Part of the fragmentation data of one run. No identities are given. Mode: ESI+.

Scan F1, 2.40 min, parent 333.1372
peak 105.0264 148 / peak 117.0694 207 / peak 118.0868 284 / peak 137.0879 467 / peak 149.0580 999 / peak 149.0841 420 /
peak 150.0614 319 / peak 159.0915 242 / peak 167.0750 367 / peak 196.9725 225 / peak 208.0523 372 / peak 233.1445 355 /
peak 250.9400 449 / peak 263.0425 372 / peak 288.9130 195 / peak 298.8945 325 / peak 308.8884 165 / peak 313.2042 426 /
peak 317.3019 296

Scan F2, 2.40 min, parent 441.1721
peak 140.0645 348 / peak 151.0909 401 / peak 153.1602 335 / peak 188.0668 368 / peak 210.1104 394 / peak 256.1469 322 /
peak 257.0927 309 / peak 269.0670 131 / peak 291.2152 184 / peak 309.1330 296 / peak 310.1649 368 / peak 311.0408 256 /
peak 344.2014 302 / peak 372.9394 243 / peak 380.9982 204 / peak 387.9597 283 / peak 426.9761 112 / peak 441.1690 999

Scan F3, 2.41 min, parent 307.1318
peak 107.0858 202 / peak 109.0981 217 / peak 116.0157 266 / peak 129.0851 172 / peak 134.0443 172 / peak 144.0090 150 /
peak 162.0193 999 / peak 163.0219 225 / peak 179.0501 573 / peak 195.0189 202 / peak 214.0946 288 / peak 217.1210 146 /
peak 218.0505 292 / peak 231.1879 195 / peak 236.9909 150 / peak 253.1434 210 / peak 260.9383 277 / peak 261.8896 213 /
peak 273.0369 228 / peak 274.0660 150 / peak 276.8737 165 / peak 307.1337 247

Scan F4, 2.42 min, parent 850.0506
peak 228.0551 347 / peak 228.9073 401 / peak 298.1390 401 / peak 299.9231 306 / peak 313.0388 408 / peak 318.9081 313 /
peak 348.9977 367 / peak 356.1531 306 / peak 424.9822 326 / peak 431.1267 326 / peak 431.9361 455 / peak 501.1465 340 /
peak 504.7532 313 / peak 557.9741 380 / peak 570.1689 353 / peak 677.9749 313 / peak 704.7985 387 / peak 808.0053 999 /
peak 809.0176 544 / peak 825.3413 401 / peak 847.5849 387 / peak 850.0422 979

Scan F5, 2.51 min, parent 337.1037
peak 86.0968 317 / peak 134.0237 31 / peak 206.9330 265 / peak 211.0655 255 / peak 213.2603 31 / peak 218.0801 354 /
peak 225.9469 31 / peak 251.0159 182 / peak 269.0543 62 / peak 284.8729 73 / peak 300.0508 224 / peak 314.1305 68 /
peak 319.1713 151 / peak 331.2108 281 / peak 337.1053 999

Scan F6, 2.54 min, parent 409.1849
peak 80.9558 359 / peak 106.0291 410 / peak 107.0489 201 / peak 109.0284 417 / peak 149.0260 402 / peak 154.1263 481 /
peak 159.1317 216 / peak 165.0589 180 / peak 173.1574 295 / peak 192.8211 208 / peak 193.0420 237 / peak 206.8500 144 /
peak 209.0832 338 / peak 223.0873 345 / peak 259.1786 251 / peak 264.1014 280 / peak 273.1291 366 / peak 314.1445 539 /
peak 341.2356 295 / peak 349.0203 316 / peak 368.8511 309 / peak 409.1820 999

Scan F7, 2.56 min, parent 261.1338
peak 104.0691 611 / peak 109.0615 518 / peak 111.0469 333 / peak 115.9793 472 / peak 123.0789 601 / peak 144.0616 490 /
peak 151.0714 444 / peak 165.0946 481 / peak 186.9943 278 / peak 202.1311 379 / peak 207.1033 999 / peak 221.0521 342 /
peak 233.0900 481 / peak 242.0240 647 / peak 245.1352 444

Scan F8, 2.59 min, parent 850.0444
peak 128.0709 240 / peak 228.9086 251 / peak 275.0180 296 / peak 298.9154 229 / peak 308.0820 218 / peak 381.0527 346 /
peak 447.6733 296 / peak 466.0106 234 / peak 504.1195 307 / peak 542.0122 246 / peak 551.9941 218 / peak 577.0967 290 /
peak 597.8722 234 / peak 616.0955 246 / peak 649.1370 329 / peak 675.9684 279 / peak 695.1271 301 / peak 699.9678 273 /
peak 789.2075 257 / peak 807.9941 999 / peak 833.5975 240 / peak 850.0476 363

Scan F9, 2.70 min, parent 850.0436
peak 195.0634 226 / peak 210.0875 249 / peak 230.0167 311 / peak 333.2444 284 / peak 337.9568 320 / peak 367.1882 266 /
peak 370.9997 244 / peak 392.9761 249 / peak 402.0043 222 / peak 434.9451 226 / peak 469.0452 302 / peak 516.2153 262 /
peak 543.9763 431 / peak 564.8701 235 / peak 592.0153 240 / peak 681.0014 231 / peak 774.3118 244 / peak 807.9905 999 /
peak 808.9981 457 / peak 810.0734 266 / peak 811.0582 235 / peak 850.0437 235

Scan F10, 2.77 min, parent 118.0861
peak 86.4365 32 / peak 118.0863 999

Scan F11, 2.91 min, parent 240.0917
peak 111.0775 712 / peak 128.1092 780 / peak 143.1065 999 / peak 154.9963 685 / peak 159.1167 452 / peak 193.1056 370 /
peak 219.2589 178 / peak 220.1104 383 / peak 235.0976 479

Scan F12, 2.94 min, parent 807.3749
peak 185.0234 118 / peak 239.1382 118 / peak 243.0861 113 / peak 251.1062 199 / peak 257.1494 310 / peak 258.1542 148 /
peak 258.1779 120 / peak 269.1184 133 / peak 281.0808 116 / peak 287.1267 137 / peak 301.1111 145 / peak 336.1577 139 /
peak 337.1425 167 / peak 463.2504 156 / peak 464.2616 145 / peak 507.2632 184 / peak 548.1760 124 / peak 551.2403 999 /
peak 552.2346 240 / peak 563.1567 150 / peak 625.6855 116 / peak 755.7338 120

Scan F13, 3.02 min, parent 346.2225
peak 87.0400 173 / peak 99.0787 136 / peak 111.0762 152 / peak 144.1069 149 / peak 147.0475 157 / peak 167.1056 141 /
peak 183.1407 162 / peak 209.1182 165 / peak 210.0990 125 / peak 224.1305 123 / peak 225.1495 196 / peak 228.1422 160 /
peak 232.1162 212 / peak 237.0844 160 / peak 237.1114 131 / peak 277.1848 131 / peak 283.1741 139 / peak 295.2047 157 /
peak 313.1621 128 / peak 319.0147 154 / peak 326.0907 139 / peak 346.2245 999

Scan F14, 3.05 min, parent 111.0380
peak 87.0029 604 / peak 88.0220 459 / peak 96.0081 604 / peak 97.0276 653 / peak 99.0134 999 / peak 100.0189 516 /
peak 100.0487 177 / peak 106.0311 508

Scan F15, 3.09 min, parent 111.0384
peak 74.9748 521 / peak 79.0178 400 / peak 87.0026 514 / peak 87.0567 71 / peak 88.0239 478 / peak 99.0134 999 /
peak 100.0268 435 / peak 100.1302 136 / peak 109.0304 464

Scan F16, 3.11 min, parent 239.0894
peak 83.0837 149 / peak 89.0564 123 / peak 123.0789 107 / peak 151.0933 136 / peak 163.1057 123 / peak 164.0770 53 /
peak 205.0355 96 / peak 223.0010 83 / peak 239.0901 999

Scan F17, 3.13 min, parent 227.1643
peak 100.0467 494 / peak 105.0305 558 / peak 109.1000 484 / peak 113.0691 656 / peak 118.0760 441 / peak 124.0822 580 /
peak 125.0918 698 / peak 127.1110 988 / peak 133.1000 494 / peak 137.0949 720 / peak 151.1140 558 / peak 153.0938 623 /
peak 157.1218 408 / peak 167.0723 376 / peak 202.9175 591 / peak 209.0801 623 / peak 209.1104 548 / peak 209.1535 795 /
peak 210.0154 526 / peak 210.1537 494 / peak 214.0446 591 / peak 227.1614 999

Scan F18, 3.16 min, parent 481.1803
peak 123.0414 302 / peak 137.0584 999 / peak 140.0669 253 / peak 208.0840 271 / peak 212.0484 231 / peak 221.0668 253 /
peak 225.0958 280 / peak 235.0761 226 / peak 239.0904 253 / peak 263.1394 266 / peak 263.1717 240 / peak 266.0918 315 /
peak 267.0622 253 / peak 273.0731 258 / peak 279.1099 244 / peak 285.1194 266 / peak 285.2922 226 / peak 315.1246 422 /
peak 326.0872 253 / peak 329.1239 231 / peak 421.1657 338 / peak 465.2427 240

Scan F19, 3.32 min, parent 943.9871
peak 140.0716 999 / peak 142.1378 920 / peak 237.0675 872 / peak 251.0567 793 / peak 290.1072 714 / peak 343.1071 777 /
peak 368.0496 856 / peak 439.2341 872 / peak 443.1591 698 / peak 499.1818 666 / peak 514.1894 824 / peak 537.0485 745 /
peak 672.8348 729 / peak 674.2278 745 / peak 705.3162 698 / peak 764.4969 856 / peak 802.8531 840 / peak 808.3204 967 /
peak 823.0989 682 / peak 835.8719 920 / peak 899.0709 714 / peak 932.2076 745

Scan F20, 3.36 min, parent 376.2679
peak 89.0620 265 / peak 109.0615 251 / peak 125.0940 251 / peak 133.1023 270 / peak 134.0328 335 / peak 137.1298 218 /
peak 155.1397 218 / peak 173.1521 302 / peak 191.0171 367 / peak 195.1022 256 / peak 211.1144 242 / peak 212.0831 218 /
peak 217.1474 237 / peak 225.0600 218 / peak 240.1319 205 / peak 264.1302 232 / peak 279.1608 265 / peak 313.0460 223 /
peak 318.6668 214 / peak 321.1628 251 / peak 361.1715 279 / peak 376.2650 999

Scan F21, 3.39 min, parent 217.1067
peak 99.0470 93 / peak 101.0573 156 / peak 111.0426 198 / peak 123.1129 230 / peak 129.0535 144 / peak 134.0535 160 /
peak 155.0699 179 / peak 173.0811 322 / peak 174.0784 185 / peak 181.0857 131 / peak 183.1353 67 / peak 194.9411 131 /
peak 194.9855 211 / peak 217.1080 999

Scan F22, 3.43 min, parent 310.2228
peak 85.0613 458 / peak 89.0622 354 / peak 103.0736 503 / peak 107.0838 316 / peak 129.0911 625 / peak 133.1000 348 /
peak 147.0956 309 / peak 148.0978 425 / peak 149.1059 438 / peak 150.1564 393 / peak 169.1057 348 / peak 178.8004 303 /
peak 189.1315 322 / peak 201.0077 367 / peak 210.9901 284 / peak 239.9932 316 / peak 247.0522 303 / peak 253.0796 309 /
peak 263.1682 464 / peak 267.0588 284 / peak 269.0702 335 / peak 310.2254 999

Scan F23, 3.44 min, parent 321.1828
peak 97.0980 437 / peak 99.0846 529 / peak 101.0972 579 / peak 109.1009 999 / peak 109.1362 445 / peak 116.0148 437 /
peak 117.0199 453 / peak 123.1155 596 / peak 155.0901 621 / peak 162.0182 923 / peak 163.0244 537 / peak 181.1573 579 /
peak 183.1702 495 / peak 191.1654 470 / peak 199.1646 672 / peak 201.1289 504 / peak 201.1881 613 / peak 241.2204 495 /
peak 261.1919 546 / peak 303.1505 445 / peak 304.1863 756 / peak 305.1760 453

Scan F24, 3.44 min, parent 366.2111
peak 89.0545 158 / peak 101.0593 274 / peak 141.0543 171 / peak 146.0751 175 / peak 151.0982 203 / peak 155.0684 283 /
peak 173.0814 450 / peak 174.0804 252 / peak 217.1086 410 / peak 218.1180 315 / peak 241.0290 203 / peak 261.1341 257 /
peak 297.0312 185 / peak 305.1672 252 / peak 310.2244 162 / peak 320.1517 162 / peak 330.1306 364 / peak 331.1789 158 /
peak 336.2666 239 / peak 349.1835 999 / peak 350.2019 266 / peak 366.2089 274

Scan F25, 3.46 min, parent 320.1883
peak 95.0832 608 / peak 107.0694 536 / peak 125.0917 472 / peak 140.0151 536 / peak 143.1039 390 / peak 151.1006 545 /
peak 162.0259 463 / peak 166.0870 309 / peak 172.1255 490 / peak 181.1232 472 / peak 193.1329 572 / peak 199.1733 999 /
peak 205.1151 490 / peak 283.1539 418 / peak 283.1941 354 / peak 292.0639 472 / peak 301.1568 500 / peak 302.2064 463 /
peak 303.1644 481 / peak 304.1551 363 / peak 304.1863 436 / peak 320.1857 636

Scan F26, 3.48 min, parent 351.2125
peak 143.1088 401 / peak 151.1007 347 / peak 153.0939 285 / peak 173.1553 408 / peak 175.1300 272 / peak 179.0372 333 /
peak 184.0754 299 / peak 199.0622 347 / peak 209.1923 340 / peak 227.1135 360 / peak 234.1109 224 / peak 243.9545 313 /
peak 247.1411 353 / peak 251.2614 184 / peak 267.9270 190 / peak 277.1385 265 / peak 280.9706 292 / peak 315.1069 353 /
peak 329.0518 204 / peak 333.2027 496 / peak 334.2031 184 / peak 351.2131 999

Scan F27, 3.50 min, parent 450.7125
peak 86.0948 518 / peak 104.1063 999 / peak 132.0471 396 / peak 140.0645 537 / peak 155.0456 688 / peak 161.9880 566 /
peak 164.1101 462 / peak 184.0872 424 / peak 185.0746 801 / peak 191.0666 528 / peak 207.0700 481 / peak 212.0397 556 /
peak 270.0625 396 / peak 287.0880 415 / peak 337.1130 575 / peak 403.2008 547 / peak 413.2820 490 / peak 416.1806 434 /
peak 418.0076 405 / peak 426.0607 481 / peak 431.0112 462 / peak 448.2243 490

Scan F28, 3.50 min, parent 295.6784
peak 83.0927 418 / peak 85.0298 378 / peak 86.9881 395 / peak 90.9195 418 / peak 116.0147 314 / peak 123.1208 302 /
peak 125.0629 354 / peak 130.0468 320 / peak 151.1153 285 / peak 162.0205 900 / peak 165.0307 378 / peak 173.1285 285 /
peak 179.0475 999 / peak 198.1534 279 / peak 201.0275 308 / peak 216.0911 331 / peak 253.1439 343 / peak 259.1529 296 /
peak 277.1583 302 / peak 279.1719 366 / peak 287.1621 296 / peak 293.1079 308

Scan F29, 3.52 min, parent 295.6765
peak 76.0371 319 / peak 79.0567 319 / peak 84.0960 278 / peak 99.0787 260 / peak 109.1259 319 / peak 116.0166 333 /
peak 133.0993 415 / peak 162.0224 999 / peak 163.1181 347 / peak 175.0195 251 / peak 178.9121 329 / peak 179.0486 516 /
peak 191.1408 319 / peak 195.0245 315 / peak 198.1609 310 / peak 238.1192 342 / peak 253.1429 433 / peak 261.1263 274 /
peak 263.1232 292 / peak 269.0279 246 / peak 270.1671 287 / peak 287.6845 360

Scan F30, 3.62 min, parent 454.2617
peak 111.0426 137 / peak 129.0512 155 / peak 140.0668 135 / peak 155.0705 828 / peak 155.0925 176 / peak 156.0744 137 /
peak 161.1112 135 / peak 173.0803 334 / peak 175.0826 150 / peak 177.1165 148 / peak 195.1243 184 / peak 212.1177 148 /
peak 215.0870 135 / peak 217.1088 176 / peak 239.1478 142 / peak 241.0753 145 / peak 254.1210 186 / peak 261.1327 300 /
peak 262.1405 166 / peak 305.1585 248 / peak 437.2379 290 / peak 454.2643 999

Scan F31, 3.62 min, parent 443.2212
peak 99.0450 232 / peak 111.0803 200 / peak 130.0490 419 / peak 139.0546 176 / peak 151.0713 176 / peak 172.0394 190 /
peak 181.0536 176 / peak 226.0959 190 / peak 227.1014 176 / peak 229.1581 186 / peak 315.1138 200 / peak 316.0213 176 /
peak 329.1186 538 / peak 331.1210 285 / peak 374.2072 193 / peak 383.2363 225 / peak 391.1140 176 / peak 393.2162 179 /
peak 399.6638 183 / peak 417.0853 204 / peak 423.1481 193 / peak 443.2182 999

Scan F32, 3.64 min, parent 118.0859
peak 98.9540 200 / peak 118.0863 999

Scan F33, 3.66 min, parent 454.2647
peak 84.0887 244 / peak 154.8501 321 / peak 155.0712 638 / peak 173.0801 560 / peak 174.0845 262 / peak 188.9210 298 /
peak 199.1070 289 / peak 201.1148 335 / peak 217.1048 434 / peak 219.2027 280 / peak 259.8443 253 / peak 261.1292 615 /
peak 303.6803 289 / peak 307.1091 244 / peak 327.2187 294 / peak 415.0660 407 / peak 422.1265 253 / peak 428.9336 244 /
peak 434.2362 289 / peak 437.2358 520 / peak 452.3116 240 / peak 454.2626 999

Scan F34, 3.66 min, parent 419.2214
peak 76.0371 254 / peak 82.0558 296 / peak 123.0780 318 / peak 141.0893 275 / peak 144.0233 271 / peak 155.0675 237 /
peak 162.0214 999 / peak 164.1024 250 / peak 165.1660 300 / peak 178.0330 229 / peak 179.0492 940 / peak 180.0599 309 /
peak 181.0616 258 / peak 197.0590 229 / peak 207.1758 258 / peak 223.1661 216 / peak 241.1767 241 / peak 243.7991 220 /
peak 297.1546 262 / peak 337.1713 245 / peak 403.2286 250 / peak 419.2251 478

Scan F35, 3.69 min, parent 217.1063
peak 81.0290 73 / peak 113.0543 210 / peak 121.1020 186 / peak 155.0668 170 / peak 165.0868 166 / peak 173.0784 999 /
peak 176.9789 311 / peak 181.0108 133 / peak 199.1435 259 / peak 199.1940 279 / peak 200.1378 166 / peak 213.9777 150 /
peak 217.1057 546

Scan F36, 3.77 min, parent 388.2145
peak 91.0515 385 / peak 95.0832 652 / peak 99.0450 326 / peak 119.0848 337 / peak 121.0648 529 / peak 123.1164 358 /
peak 125.0940 320 / peak 133.0945 347 / peak 149.0963 539 / peak 153.1290 353 / peak 157.0844 369 / peak 183.0169 358 /
peak 245.1357 358 / peak 248.0075 374 / peak 249.1821 999 / peak 249.2330 358 / peak 268.1971 342 / peak 351.2109 411 /
peak 351.2369 337 / peak 370.2838 320 / peak 382.1438 438 / peak 386.1966 454

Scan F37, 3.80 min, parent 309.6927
peak 83.0864 143 / peak 85.0267 166 / peak 101.1013 83 / peak 103.0745 178 / peak 123.1165 134 / peak 144.0085 194 /
peak 144.1082 136 / peak 147.0668 86 / peak 147.1006 116 / peak 162.0216 983 / peak 163.0274 115 / peak 176.0995 77 /
peak 177.0349 85 / peak 177.1299 124 / peak 179.0487 999 / peak 180.0529 96 / peak 282.1782 101 / peak 286.1982 132 /
peak 290.2113 88 / peak 291.2120 88 / peak 300.6846 89 / peak 309.6896 105

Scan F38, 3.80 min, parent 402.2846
peak 85.0284 155 / peak 99.0830 98 / peak 131.1042 119 / peak 133.1047 125 / peak 144.1213 108 / peak 145.0549 258 /
peak 161.1139 105 / peak 161.1354 113 / peak 162.1121 105 / peak 167.1161 100 / peak 175.1354 102 / peak 179.1410 145 /
peak 222.9358 108 / peak 297.1891 131 / peak 314.0951 113 / peak 367.2073 131 / peak 368.2594 106 / peak 385.2318 108 /
peak 399.8828 106 / peak 400.2697 705 / peak 400.3309 169 / peak 402.2849 999

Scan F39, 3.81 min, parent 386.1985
peak 121.0977 666 / peak 122.0264 832 / peak 125.0607 627 / peak 131.0850 999 / peak 139.0993 685 / peak 143.0517 617 /
peak 149.0939 607 / peak 171.1230 597 / peak 175.0433 862 / peak 185.1254 607 / peak 189.1262 607 / peak 198.1546 597 /
peak 233.1568 685 / peak 247.2162 617 / peak 265.1817 715 / peak 309.1074 774 / peak 337.1077 763 / peak 343.0261 695 /
peak 351.2446 646 / peak 357.1256 646 / peak 384.2025 646 / peak 386.1964 911

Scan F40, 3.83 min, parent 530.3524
peak 87.0455 80 / peak 89.0583 127 / peak 103.0739 146 / peak 129.0881 127 / peak 133.0802 146 / peak 147.1000 81 /
peak 158.0876 85 / peak 173.1162 128 / peak 191.1380 81 / peak 217.1415 80 / peak 232.1288 78 / peak 254.1116 112 /
peak 281.2905 81 / peak 341.9774 89 / peak 348.2591 80 / peak 349.2280 87 / peak 357.9825 96 / peak 405.0790 82 /
peak 459.1823 84 / peak 513.3280 160 / peak 519.0192 82 / peak 530.3508 999

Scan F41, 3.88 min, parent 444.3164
peak 83.0837 407 / peak 103.0696 233 / peak 105.0692 229 / peak 107.0849 241 / peak 131.0818 233 / peak 147.0981 837 /
peak 149.0235 253 / peak 149.0949 399 / peak 162.0226 351 / peak 162.1373 213 / peak 175.1249 213 / peak 179.0494 403 /
peak 184.0700 269 / peak 215.0667 201 / peak 224.0264 205 / peak 230.1373 265 / peak 232.1713 237 / peak 384.0893 257 /
peak 387.2788 249 / peak 425.2241 391 / peak 427.2817 359 / peak 444.3177 999

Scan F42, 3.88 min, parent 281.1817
peak 83.0493 360 / peak 83.0877 215 / peak 95.0832 360 / peak 97.0981 269 / peak 113.0733 290 / peak 121.1042 344 /
peak 121.9984 32 / peak 122.0257 999 / peak 129.0784 279 / peak 135.1143 161 / peak 144.0950 274 / peak 161.1390 387 /
peak 162.0842 220 / peak 163.1108 210 / peak 172.0943 32 / peak 220.9574 306 / peak 223.2505 204 / peak 223.9460 328 /
peak 245.1762 269 / peak 256.1597 258 / peak 272.1934 344 / peak 273.1815 322

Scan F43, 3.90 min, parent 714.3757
peak 104.1051 214 / peak 137.0553 142 / peak 140.0692 103 / peak 161.0936 123 / peak 166.0588 105 / peak 179.0743 127 /
peak 184.0732 999 / peak 185.0756 101 / peak 215.0637 103 / peak 229.1370 119 / peak 253.1744 206 / peak 321.1662 97 /
peak 418.2431 127 / peak 457.2163 105 / peak 473.2431 90 / peak 508.8344 99 / peak 537.3890 103 / peak 539.3585 97 /
peak 564.8035 97 / peak 587.2357 171 / peak 675.1205 107 / peak 714.3738 539

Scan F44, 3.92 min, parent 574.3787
peak 87.0418 183 / peak 89.0587 252 / peak 97.0647 193 / peak 129.0964 159 / peak 140.0574 189 / peak 144.0305 149 /
peak 163.0752 199 / peak 165.9948 202 / peak 180.1319 246 / peak 184.0807 199 / peak 191.1434 169 / peak 255.0949 202 /
peak 300.1640 173 / peak 333.1970 216 / peak 341.1397 202 / peak 368.6693 222 / peak 408.7802 156 / peak 456.2349 179 /
peak 512.2795 183 / peak 521.2632 179 / peak 557.6359 216 / peak 574.3760 999

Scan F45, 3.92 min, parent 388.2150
peak 90.1025 217 / peak 93.0683 247 / peak 107.0850 786 / peak 117.0672 242 / peak 121.0984 561 / peak 122.0267 455 /
peak 124.0201 230 / peak 135.1189 230 / peak 143.0659 230 / peak 143.0873 204 / peak 149.0954 774 / peak 167.1051 999 /
peak 168.1105 268 / peak 189.1636 221 / peak 197.0841 327 / peak 247.1660 208 / peak 273.2202 247 / peak 281.7607 200 /
peak 331.1536 259 / peak 353.9019 213 / peak 386.1411 259 / peak 388.2156 855

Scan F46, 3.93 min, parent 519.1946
peak 89.0620 141 / peak 109.0656 226 / peak 109.1009 198 / peak 131.0439 135 / peak 133.1046 181 / peak 149.0914 181 /
peak 168.1042 223 / peak 177.1112 135 / peak 210.1565 130 / peak 230.1371 127 / peak 250.1439 150 / peak 281.2271 127 /
peak 283.1104 175 / peak 305.0815 144 / peak 428.9542 183 / peak 465.2767 147 / peak 499.2436 152 / peak 507.4979 166 /
peak 512.3065 183 / peak 516.2797 200 / peak 517.3418 169 / peak 519.1929 999

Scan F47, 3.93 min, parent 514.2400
peak 130.0536 452 / peak 135.1189 658 / peak 145.0677 495 / peak 147.0835 760 / peak 154.0397 572 / peak 155.0685 760 /
peak 158.0051 512 / peak 171.1125 470 / peak 179.0462 683 / peak 185.1286 521 / peak 189.1276 538 / peak 211.0739 632 /
peak 219.0761 751 / peak 239.1809 470 / peak 263.1070 470 / peak 266.1954 478 / peak 282.2147 512 / peak 292.1624 495 /
peak 314.6870 709 / peak 323.1679 666 / peak 334.2174 470 / peak 497.2138 999

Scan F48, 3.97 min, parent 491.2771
peak 91.0580 181 / peak 105.0693 169 / peak 134.0904 181 / peak 135.1138 199 / peak 153.1274 196 / peak 162.0224 257 /
peak 178.1233 175 / peak 179.0483 999 / peak 179.1489 178 / peak 193.1413 217 / peak 195.0440 374 / peak 197.1540 181 /
peak 213.1494 247 / peak 241.0817 196 / peak 346.2292 196 / peak 358.1443 199 / peak 387.2358 184 / peak 402.1159 196 /
peak 431.5067 211 / peak 458.2501 172 / peak 489.2375 181 / peak 491.2818 770

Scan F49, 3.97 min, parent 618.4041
peak 103.0726 254 / peak 129.0920 285 / peak 151.1105 280 / peak 232.1259 373 / peak 249.1107 497 / peak 257.0546 238 /
peak 281.2239 316 / peak 317.1463 248 / peak 319.7501 342 / peak 341.1803 368 / peak 346.1700 264 / peak 349.2095 321 /
peak 381.2001 264 / peak 474.8318 269 / peak 489.1726 238 / peak 498.0453 248 / peak 498.2033 274 / peak 514.1848 274 /
peak 541.1562 269 / peak 559.3275 264 / peak 615.3604 326 / peak 618.4033 999

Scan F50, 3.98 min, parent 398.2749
peak 98.0702 44 / peak 103.0754 547 / peak 104.0790 100 / peak 105.9718 37 / peak 131.1009 38 / peak 143.1017 36 /
peak 147.1009 156 / peak 148.1042 41 / peak 149.1376 35 / peak 161.0937 39 / peak 162.0261 37 / peak 173.1182 39 /
peak 200.0480 45 / peak 205.1409 35 / peak 221.1349 39 / peak 235.1493 35 / peak 263.1750 39 / peak 331.1467 39 /
peak 349.2245 39 / peak 382.2179 46 / peak 383.2835 39 / peak 398.2760 999

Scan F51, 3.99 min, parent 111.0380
peak 79.0151 488 / peak 81.5202 450 / peak 90.5238 450 / peak 98.5112 999 / peak 99.5324 435 / peak 100.0169 236 /
peak 108.5370 564

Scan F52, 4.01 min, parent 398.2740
peak 103.0759 563 / peak 136.9553 190 / peak 147.0990 389 / peak 173.1391 136 / peak 176.0705 149 / peak 177.1193 187 /
peak 183.1031 190 / peak 191.1284 190 / peak 221.1526 158 / peak 226.0035 171 / peak 237.0461 164 / peak 247.0600 164 /
peak 259.1721 158 / peak 269.1683 171 / peak 279.1809 193 / peak 315.2023 231 / peak 341.2116 161 / peak 353.0501 174 /
peak 365.1988 209 / peak 373.1624 136 / peak 381.2235 149 / peak 398.2776 999

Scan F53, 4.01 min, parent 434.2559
peak 96.0919 540 / peak 135.1190 540 / peak 136.1201 580 / peak 138.0193 491 / peak 144.0115 524 / peak 147.1162 540 /
peak 149.1303 443 / peak 151.0788 516 / peak 153.1357 580 / peak 157.0845 435 / peak 163.0753 475 / peak 167.1058 459 /
peak 177.1272 588 / peak 195.1400 644 / peak 213.1412 644 / peak 257.2427 451 / peak 277.2147 459 / peak 295.2390 459 /
peak 337.2993 483 / peak 372.1608 548 / peak 415.1960 459 / peak 434.2531 999

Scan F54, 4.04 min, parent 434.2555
peak 95.0967 453 / peak 122.0279 492 / peak 123.0480 429 / peak 135.1170 453 / peak 138.0224 422 / peak 160.9523 437 /
peak 167.1082 999 / peak 177.1403 414 / peak 183.1137 414 / peak 184.0807 523 / peak 197.0981 422 / peak 213.1477 601 /
peak 277.2211 515 / peak 295.2195 453 / peak 324.1980 507 / peak 329.1129 539 / peak 369.0263 414 / peak 397.2156 437 /
peak 399.2094 765 / peak 405.7353 398 / peak 415.2361 414 / peak 434.2554 929

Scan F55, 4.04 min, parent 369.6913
peak 86.9880 202 / peak 104.1042 722 / peak 105.1099 205 / peak 144.0121 208 / peak 147.1221 218 / peak 148.1269 208 /
peak 155.0109 231 / peak 161.1324 205 / peak 162.0204 569 / peak 177.0821 192 / peak 179.0499 312 / peak 184.0742 999 /
peak 225.1285 228 / peak 258.1062 449 / peak 265.2039 211 / peak 269.1550 202 / peak 300.1916 195 / peak 318.1720 205 /
peak 319.1743 215 / peak 361.6873 195 / peak 362.1959 254 / peak 369.6926 325

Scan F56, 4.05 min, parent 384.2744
peak 85.0265 363 / peak 89.0545 325 / peak 95.0832 350 / peak 115.0584 363 / peak 129.0580 401 / peak 134.0926 388 /
peak 161.1314 439 / peak 177.1126 388 / peak 181.0616 312 / peak 183.1379 325 / peak 184.0672 337 / peak 191.1215 312 /
peak 223.0485 369 / peak 252.1286 305 / peak 333.2188 369 / peak 337.1092 363 / peak 367.2756 312 / peak 369.1348 401 /
peak 374.2188 375 / peak 382.1864 375 / peak 382.2558 999 / peak 384.2789 872

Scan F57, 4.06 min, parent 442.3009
peak 86.0764 55 / peak 103.0748 271 / peak 131.1077 50 / peak 135.0843 55 / peak 147.1024 213 / peak 149.1011 44 /
peak 151.1104 44 / peak 179.0478 48 / peak 181.1259 48 / peak 191.1278 90 / peak 206.1557 49 / peak 215.0142 46 /
peak 217.1503 54 / peak 258.1074 48 / peak 308.2145 46 / peak 323.2038 52 / peak 330.1127 51 / peak 340.1932 46 /
peak 341.2353 48 / peak 409.2185 52 / peak 427.3214 51 / peak 442.3001 999

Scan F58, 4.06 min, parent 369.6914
peak 93.0798 140 / peak 104.1074 841 / peak 111.0783 129 / peak 129.0645 119 / peak 133.0987 127 / peak 137.1228 127 /
peak 162.0212 441 / peak 179.0461 439 / peak 181.0296 127 / peak 184.0719 999 / peak 185.0762 145 / peak 211.1462 118 /
peak 258.1109 345 / peak 267.2148 152 / peak 272.1674 230 / peak 279.2073 129 / peak 281.1731 514 / peak 281.6894 136 /
peak 310.1830 129 / peak 318.1773 121 / peak 361.6890 119 / peak 369.6888 861

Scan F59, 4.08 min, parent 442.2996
peak 103.0735 708 / peak 133.0863 185 / peak 141.0874 153 / peak 147.1045 382 / peak 149.0963 141 / peak 151.0762 223 /
peak 162.0159 185 / peak 163.1057 153 / peak 179.0469 153 / peak 181.0671 153 / peak 191.0611 203 / peak 191.1270 317 /
peak 195.1022 159 / peak 197.0479 141 / peak 283.1139 170 / peak 354.8601 159 / peak 381.1535 165 / peak 389.3040 173 /
peak 391.2440 162 / peak 401.1279 144 / peak 424.2662 191 / peak 442.2976 999

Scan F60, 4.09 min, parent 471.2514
peak 95.0851 405 / peak 97.0648 650 / peak 99.0075 355 / peak 107.0859 441 / peak 116.0166 447 / peak 140.0645 362 /
peak 162.0215 999 / peak 179.0549 766 / peak 189.0332 576 / peak 201.1262 355 / peak 212.0976 496 / peak 220.1367 368 /
peak 247.9637 392 / peak 275.1995 741 / peak 286.1289 398 / peak 293.2116 558 / peak 309.1513 558 / peak 357.1437 362 /
peak 390.3166 386 / peak 453.3143 417 / peak 469.2517 374 / peak 471.2524 962

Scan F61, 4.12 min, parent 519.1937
peak 95.0851 31 / peak 161.1340 33 / peak 179.0460 52 / peak 203.0450 32 / peak 233.1234 29 / peak 235.1645 33 /
peak 247.9324 34 / peak 317.6953 31 / peak 347.1768 33 / peak 359.0026 29 / peak 390.2263 30 / peak 395.4797 31 /
peak 417.1830 30 / peak 457.1911 29 / peak 467.3203 29 / peak 475.2061 43 / peak 480.4885 31 / peak 498.4911 44 /
peak 498.9996 30 / peak 513.1441 43 / peak 517.2906 101 / peak 519.1948 999

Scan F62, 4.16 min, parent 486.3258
peak 91.0561 280 / peak 140.9222 315 / peak 142.8568 280 / peak 147.1030 609 / peak 175.0959 295 / peak 179.0648 315 /
peak 213.1093 335 / peak 241.1064 300 / peak 310.1616 290 / peak 325.1443 500 / peak 326.1436 490 / peak 327.1578 295 /
peak 350.1219 320 / peak 351.8111 320 / peak 443.1428 759 / peak 444.1565 290 / peak 446.1457 425 / peak 461.1497 485 /
peak 462.1548 325 / peak 466.1621 360 / peak 484.1685 375 / peak 486.3270 999

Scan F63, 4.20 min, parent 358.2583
peak 85.0266 143 / peak 95.0843 112 / peak 105.0468 204 / peak 129.0762 245 / peak 137.1289 221 / peak 138.1350 124 /
peak 140.0810 124 / peak 145.0152 97 / peak 145.0487 117 / peak 155.1428 211 / peak 156.1479 122 / peak 161.0634 160 /
peak 169.1602 124 / peak 235.1737 122 / peak 258.9033 117 / peak 289.1701 109 / peak 301.0984 95 / peak 312.0656 105 /
peak 314.3700 199 / peak 323.1825 148 / peak 340.2227 119 / peak 358.2589 999

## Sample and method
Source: Homo sapiens
Mass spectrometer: maXis
Study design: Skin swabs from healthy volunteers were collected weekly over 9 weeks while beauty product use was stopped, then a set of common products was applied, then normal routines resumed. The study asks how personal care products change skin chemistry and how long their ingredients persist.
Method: C18 positive ESI, maXis Q-TOF
Material: skin swab, Armpit
Time: week 8
Treatment: personal products resumed
Clinical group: healthy
Project: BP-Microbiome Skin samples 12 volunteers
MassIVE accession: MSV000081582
